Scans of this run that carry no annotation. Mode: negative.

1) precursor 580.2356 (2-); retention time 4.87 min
53.5884	18
57.6901	19
60.8978	32
61.0514	17
63.8832	17
78.9580	100
121.9094	22
196.0375	31
215.1178	68
215.1431	70
285.9785	58
302.1907	25
367.0334	27

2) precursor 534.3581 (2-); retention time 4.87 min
50.3949	13
58.8875	12
60.8967	30
62.0882	14
72.3961	13
85.9731	12
152.1912	12
157.7686	14
160.8362	12
206.3704	12
215.1227	99
309.2794	100
481.6099	14

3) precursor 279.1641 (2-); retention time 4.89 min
54.4559	2
60.7037	4
66.5930	2
81.8681	2
93.2954	2
96.9591	54
104.4890	2
116.9943	2
154.8920	2
163.8275	2
217.1516	4
217.1768	5
218.9881	3
238.9933	6
258.9969	2
259.0214	4
279.1636	100
302.1985	2

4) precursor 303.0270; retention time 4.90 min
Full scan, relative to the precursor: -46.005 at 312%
60.9886	18
63.0026	11
79.9563	37
101.0317	10
148.0357	11
166.9907	11
179.9950	11
206.8998	11
216.9901	25
217.1457	14
217.1802	14
222.0751	12
257.0211	100
262.9947	20
282.9792	21

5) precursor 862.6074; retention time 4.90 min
60.9048	53
213.0142	32
215.0906	100
215.1161	47
302.2322	22
588.4974	26
716.5626	20
776.8641	21

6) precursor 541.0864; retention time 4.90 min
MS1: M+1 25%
213.0139	96
215.8384	72
226.7431	17
302.1927	19
326.1357	15
497.0980	100

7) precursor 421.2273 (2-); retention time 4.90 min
51.8342	6
60.7978	12
80.9642	100
113.4157	5
138.8046	5
206.7969	6
215.8191	9
215.8442	25
254.6942	6
302.1951	7
302.6648	7
333.8371	6
398.3151	6
421.2276	15

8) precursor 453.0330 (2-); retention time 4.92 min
60.8528	16
65.4796	9
72.5744	9
74.8789	9
85.1784	9
105.3579	9
143.0099	23
150.7822	9
163.4478	9
213.0133	44
215.3904	70
275.7207	9
281.2479	47
392.9827	9
418.0187	11
429.3546	9
453.0340	100

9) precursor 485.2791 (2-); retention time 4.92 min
60.8519	13
78.7101	8
79.9556	7
96.9590	41
127.3512	7
215.3816	55
246.8786	8
302.2336	9
425.0047	8
485.2789	100

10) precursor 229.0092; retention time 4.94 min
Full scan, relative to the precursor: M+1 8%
229.0094	100

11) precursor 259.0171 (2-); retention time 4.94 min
60.9920	2
66.7409	1
77.5632	1
123.8359	1
143.0110	10
154.9930	2
163.0166	3
190.9924	2
192.9891	2
200.6779	1
211.0164	2
213.0143	27
214.7988	6
214.8245	3
218.9871	2
239.0155	6
257.0050	2
259.0179	100

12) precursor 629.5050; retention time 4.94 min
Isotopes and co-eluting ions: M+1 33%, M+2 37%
167.1466	46
218.8559	100
626.9912	46

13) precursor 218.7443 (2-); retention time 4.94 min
60.6393	31
73.4038	18
79.0970	19
125.5620	20
132.9898	28
154.9924	35
170.9868	57
178.9923	95
190.9901	32
198.9821	82
199.0001	100
204.8958	20
222.5833	20

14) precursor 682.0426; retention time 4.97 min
64.0867	33
70.0886	34
94.0312	29
337.7207	33
453.0320	100
535.6244	41
682.0395	67

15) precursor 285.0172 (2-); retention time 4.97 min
60.6665	11
60.6695	11
65.4190	10
78.5094	11
99.0038	11
106.8351	10
129.3946	10
178.9920	16
200.8336	9
216.9899	20
217.9697	19
224.9953	10
244.9846	29
257.0216	100
264.9911	38

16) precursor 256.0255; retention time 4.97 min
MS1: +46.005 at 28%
213.0155	29
217.9716	86
238.0707	25
256.0253	100

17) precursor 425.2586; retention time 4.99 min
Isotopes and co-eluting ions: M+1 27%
60.0177	7
60.9887	13
96.9588	39
279.2341	8
364.9830	16
376.9803	8
405.0063	8
425.2586	100

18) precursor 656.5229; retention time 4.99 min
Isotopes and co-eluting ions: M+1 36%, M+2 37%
60.9855	88
61.9872	100
171.2000	36
191.2336	36
207.0378	34

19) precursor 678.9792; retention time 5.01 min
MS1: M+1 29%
60.9315	34
116.8739	13
166.9921	88
214.9842	100
302.1917	31
369.1367	18
386.2293	16

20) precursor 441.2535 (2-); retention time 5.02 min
60.8742	16
71.6223	5
96.9590	50
151.8459	5
160.8415	9
162.8382	8
185.0129	6
215.2470	20
215.2739	23
356.6329	6
360.6948	5
441.2589	100

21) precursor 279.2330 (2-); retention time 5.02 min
53.7404	2
60.6851	4
72.9619	2
96.9591	67
105.1097	2
112.0396	2
190.9924	3
200.5568	3
215.9653	3
217.5261	3
217.5475	8
218.9880	4
238.9930	8
258.9967	4
259.0213	5
279.2330	100

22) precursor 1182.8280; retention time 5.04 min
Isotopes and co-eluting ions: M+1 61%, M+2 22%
85.9326	77
197.1300	100
215.1745	79
642.4756	97

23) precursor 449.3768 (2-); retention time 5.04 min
60.8429	23
66.4434	15
115.5586	15
137.8618	16
167.1184	77
184.8364	15
185.1291	69
215.4621	100
221.7116	18
222.7832	15
234.7876	17
238.5419	15
280.2646	22
283.6714	16
349.4080	16
368.9760	17
402.3546	15
470.4562	15

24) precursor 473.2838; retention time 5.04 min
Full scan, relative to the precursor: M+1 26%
204.0844	5
373.7026	5
384.1594	7
473.2827	100

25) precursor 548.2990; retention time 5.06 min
60.9878	24
179.1168	16
214.9955	15
215.0364	23
215.0677	51
215.1083	15
283.2643	100
289.7745	16
302.1929	31

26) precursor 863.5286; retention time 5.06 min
60.9867	71
131.9081	45
213.0143	100
233.9967	38
442.6800	43
468.1816	54
757.3571	52

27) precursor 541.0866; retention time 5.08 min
60.9033	20
132.9535	12
132.9983	11
194.9063	13
213.0140	54
215.0910	85
302.2403	19
401.2503	11
460.4827	11
497.0950	100

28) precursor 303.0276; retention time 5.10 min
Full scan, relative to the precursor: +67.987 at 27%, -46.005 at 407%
79.9567	15
216.9894	33
224.1709	12
235.0010	18
257.0214	100
262.9947	22
282.9817	39
286.2728	12

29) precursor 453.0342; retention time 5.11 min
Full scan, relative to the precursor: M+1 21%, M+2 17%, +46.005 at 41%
51.9668	9
60.9875	17
143.0106	32
213.0141	58
240.1751	11
317.9533	11
453.0357	100

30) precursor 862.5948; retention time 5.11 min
60.9868	49
79.0329	35
213.0143	100
492.1169	36

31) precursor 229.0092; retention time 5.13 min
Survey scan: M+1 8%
229.0091	100

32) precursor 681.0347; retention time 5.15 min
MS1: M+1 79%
53.0653	78
66.9824	65
67.0425	63
210.8388	66
413.3221	72
431.3495	74
502.5556	80
681.0325	100

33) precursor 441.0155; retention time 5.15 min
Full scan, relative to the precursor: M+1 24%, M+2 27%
96.9591	13
147.8283	6
400.9920	9
441.0165	100

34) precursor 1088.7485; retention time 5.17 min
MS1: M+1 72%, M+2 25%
143.1180	47
145.1535	36
155.0829	43
186.1251	59
197.1298	100
256.2022	37
582.6870	44
812.8958	37
893.6105	47

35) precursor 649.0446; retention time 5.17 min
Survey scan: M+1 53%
60.6912	27
68.3427	17
94.6335	14
151.5013	15
217.4509	63
435.0245	24
649.0462	100

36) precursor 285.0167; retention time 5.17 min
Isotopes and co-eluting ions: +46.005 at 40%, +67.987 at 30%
67.9271	5
178.9933	7
244.9845	24
257.0216	100
264.9893	29

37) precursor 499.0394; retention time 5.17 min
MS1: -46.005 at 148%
54.0415	11
60.8655	20
75.8105	13
80.3399	11
117.8142	13
215.2958	100
216.5617	13
277.3789	13
290.8580	15
453.0349	67

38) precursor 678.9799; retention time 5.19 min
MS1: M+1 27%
50.2430	13
60.9849	39
94.2394	16
100.6784	13
114.7865	13
166.9922	100
264.1498	17
298.3893	17

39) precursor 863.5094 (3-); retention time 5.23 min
435.0227	100

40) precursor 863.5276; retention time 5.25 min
155.0835	39
213.0136	100
671.8138	37

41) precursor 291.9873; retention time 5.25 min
60.0878	3
228.0250	95
242.0734	4
290.2993	3
291.9873	100

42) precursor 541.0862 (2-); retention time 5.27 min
51.3001	11
60.6000	9
60.9454	19
75.6176	9
114.4000	9
117.8532	9
176.2296	10
213.0140	72
214.9490	78
287.0599	11
497.0975	100
559.6100	9

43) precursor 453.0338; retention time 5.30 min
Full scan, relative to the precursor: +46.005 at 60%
60.0187	9
143.0107	20
213.0149	38
302.1946	10
315.2448	8
453.0356	100

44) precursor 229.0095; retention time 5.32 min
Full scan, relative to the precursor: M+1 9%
229.0094	100

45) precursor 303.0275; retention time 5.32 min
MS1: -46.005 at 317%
60.9020	20
60.9051	12
79.9566	11
103.9983	11
175.9445	12
215.1049	90
216.9899	36
242.9882	13
257.0223	100
262.9950	20
282.9778	22

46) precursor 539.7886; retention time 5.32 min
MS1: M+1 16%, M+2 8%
235.1122	71
302.1948	96
317.2840	90
385.3703	75
496.1002	100

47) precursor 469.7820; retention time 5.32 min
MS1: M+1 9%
60.9892	100
96.9592	55
159.9539	44
197.8366	46
284.9941	53
302.2438	50
372.0869	52

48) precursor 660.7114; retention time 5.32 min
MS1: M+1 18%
60.9841	69
60.9870	60
61.9422	46
185.1679	38
199.1338	58
302.1933	100
541.7795	48
599.4603	45
627.2971	47

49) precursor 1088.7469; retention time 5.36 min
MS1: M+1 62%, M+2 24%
99.1023	38
143.1175	54
155.0812	39
197.1291	100
219.9789	37
290.3264	37
395.2606	41
508.3463	49
568.6927	44
737.5298	41
818.4263	39
1047.1565	38
1088.7402	57

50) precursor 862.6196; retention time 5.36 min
60.9858	100
213.0140	71
302.2358	66
305.0840	46
740.1768	43
822.8491	43

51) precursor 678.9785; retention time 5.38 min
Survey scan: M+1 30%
60.9879	35
60.9910	17
166.9924	100
222.0769	19
302.2368	22
310.8575	19
678.9827	25

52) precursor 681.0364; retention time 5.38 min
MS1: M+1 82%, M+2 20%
60.9858	100
96.8901	45
328.1921	54
587.4180	49
681.0364	64

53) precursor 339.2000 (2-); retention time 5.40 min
60.1448	1
60.8145	2
60.8174	3
77.7843	2
133.5883	2
153.1870	2
183.0107	9
186.3612	2
215.6846	12
278.9838	4
290.9860	2
298.9937	3
318.9818	4
339.2000	100
356.3921	2

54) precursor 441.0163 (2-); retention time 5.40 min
55.4327	6
60.8123	9
60.8153	11
62.5730	6
80.1680	7
90.1171	7
96.9590	16
163.2434	6
215.6855	34
397.2170	8
441.0164	100

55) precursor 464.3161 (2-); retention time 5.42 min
50.7035	20
60.8353	27
71.8441	23
78.9581	100
97.8817	20
101.2995	22
116.6372	27
140.0113	65
196.0379	77
215.4947	68
215.5207	90
267.2700	67
464.3139	99

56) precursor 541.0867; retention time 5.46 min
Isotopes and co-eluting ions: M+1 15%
69.0679	12
181.8714	13
213.0136	82
218.9474	34
270.1842	12
271.8265	14
497.0972	100
528.0040	12

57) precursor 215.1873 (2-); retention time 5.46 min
50.6894	15
60.8652	35
61.4437	20
63.2212	14
82.7931	15
93.3371	15
120.8923	17
122.8932	38
125.8720	89
128.9950	37
146.7490	18
157.8626	40
166.9919	56
186.8963	32
194.9873	100
195.0056	24

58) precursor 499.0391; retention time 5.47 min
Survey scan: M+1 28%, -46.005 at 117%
158.8548	14
213.0139	22
453.0339	100

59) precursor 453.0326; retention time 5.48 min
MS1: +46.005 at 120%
89.0207	9
102.1258	9
143.0101	25
213.0139	50
222.7570	8
453.0341	100

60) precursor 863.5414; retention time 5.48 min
110.0294	30
124.0421	32
182.7850	30
213.0141	100
289.9373	34
539.9926	38
645.0776	32
779.5289	41
811.8055	32

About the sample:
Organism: Mus musculus
Acquired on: Thermo Q Exactive HF-X Orbitrap
Material: liver
Genotype: wild type
Method: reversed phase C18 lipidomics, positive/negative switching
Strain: C57BL/6J
Extract: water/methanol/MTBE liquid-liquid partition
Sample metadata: chromatography: Reversed phase; Acquity BEH C18 (100 x 2.1mm, 1.7um)
Study: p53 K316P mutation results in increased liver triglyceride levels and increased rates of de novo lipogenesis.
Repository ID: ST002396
